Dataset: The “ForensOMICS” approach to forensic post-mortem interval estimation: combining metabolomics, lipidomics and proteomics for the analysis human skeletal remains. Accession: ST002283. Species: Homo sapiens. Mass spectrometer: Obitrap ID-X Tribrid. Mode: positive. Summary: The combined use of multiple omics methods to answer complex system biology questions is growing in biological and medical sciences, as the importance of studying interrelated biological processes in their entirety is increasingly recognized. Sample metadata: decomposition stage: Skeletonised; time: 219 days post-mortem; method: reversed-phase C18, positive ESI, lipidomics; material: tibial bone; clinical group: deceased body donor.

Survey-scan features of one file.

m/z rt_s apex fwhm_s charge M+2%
466.412 41 1.2e6 4 - -
510.438 46 1.3e6 5 - -
611.055 91 1.1e6 5 - -
537.678 93 1.4e6 5 3 -
523.003 93 1.4e6 5 3 -
567.029 93 1.1e6 6 3 -
726.025 94 3.0e6 10 - -
665.421 94 2.6e6 3 2 -
687.434 94 2.4e6 3 2 -
709.447 94 2.3e6 3 2 -
643.408 94 2.1e6 5 2 -
753.473 94 2.0e6 4 2 -
731.460 94 2.0e6 3 2 -
672.411 94 1.9e6 5 2 -
628.384 94 1.9e6 4 2 -
650.397 94 1.8e6 5 2 -
606.371 94 1.7e6 5 2 -
508.327 94 1.7e6 4 3 -
644.496 94 1.7e6 13 1 -
621.394 94 1.7e6 5 2 -
775.486 94 1.7e6 4 2 -
797.499 94 1.6e6 5 2 -
814.077 94 1.6e6 8 1 -
694.424 94 1.5e6 4 2 -
716.437 94 1.5e6 3 2 -
599.381 94 1.5e6 4 2 -
571.932 94 1.4e6 10 - -
584.358 94 1.4e6 5 2 -
819.513 94 1.3e6 5 2 -
748.539 94 1.3e6 4 - -
527.404 94 1.3e6 15 2 -
552.354 94 1.2e6 6 3 -
422.386 94 1.1e6 10 1 -
493.652 94 1.1e6 5 3 -
732.549 94 1.1e6 10 1 -
577.368 94 1.1e6 4 2 -
562.345 94 1.3e6 5 2 -
476.308 99 5.0e6 3 1 3
432.282 99 4.9e6 3 1 3
520.334 99 4.8e6 3 1 5
564.360 99 4.0e6 3 1 5
388.256 99 3.6e6 3 1 -
608.387 99 3.1e6 3 1 8
652.413 99 2.3e6 4 1 -
696.439 99 1.3e6 5 1 -
648.382 99 1.1e6 4 1 -
579.362 103 1.5e6 7 1 -
601.376 103 1.3e6 6 2 -
557.349 103 1.5e6 7 2 -
535.336 105 1.8e6 7 2 -
513.323 105 1.5e6 7 2 -
920.559 106 1.9e6 5 1 16
964.585 106 1.4e6 5 1 25
877.536 106 1.2e6 5 - -
1008.611 106 1.2e6 5 1 -
491.311 107 1.7e6 7 - -
788.481 108 3.2e6 8 1 -
832.507 108 2.7e6 8 1 14
876.533 108 2.1e6 7 - -
653.407 108 1.1e6 7 2 -
609.381 108 2.1e6 8 - -
631.394 108 1.6e6 8 2 -
469.297 108 1.3e6 7 - -
744.455 111 3.4e6 8 1 13
565.355 111 2.9e6 7 2 -
700.429 111 2.8e6 8 1 -
543.342 111 2.7e6 8 2 -
656.402 111 2.7e6 7 1 8
587.368 111 2.6e6 7 2 -
612.376 111 2.0e6 7 1 -
609.882 111 1.8e6 6 - -
844.313 111 1.6e6 6 1 -
1068.648 111 1.6e6 8 1 -
568.349 111 1.3e6 5 1 -
521.329 112 2.7e6 8 2 -
1024.622 112 1.9e6 6 1 18
499.316 113 1.8e6 7 2 -
936.570 114 3.4e6 7 1 20
980.596 114 2.2e6 7 1 -
639.399 114 1.4e6 5 2 -
683.426 114 1.1e6 6 2 -
848.517 115 5.7e6 5 1 14
892.543 115 4.7e6 6 1 15
661.413 115 1.2e6 6 2 -
760.465 117 5.2e6 5 1 11
617.386 117 1.5e6 7 2 -
696.446 117 1.4e6 5 1 -
741.504 117 1.3e6 5 1 -
716.439 118 3.8e6 6 1 10
595.373 118 1.5e6 6 2 -
573.360 118 1.4e6 6 2 -
551.347 118 1.4e6 6 - -
804.500 120 8.6e6 9 1 -
710.462 120 5.5e6 6 1 -
755.521 120 4.8e6 6 1 -
672.413 120 2.8e6 6 1 9
1040.632 120 1.8e6 6 1 25
732.444 120 1.2e6 6 1 13
996.606 122 1.9e6 5 1 24
628.386 122 1.8e6 4 1 10
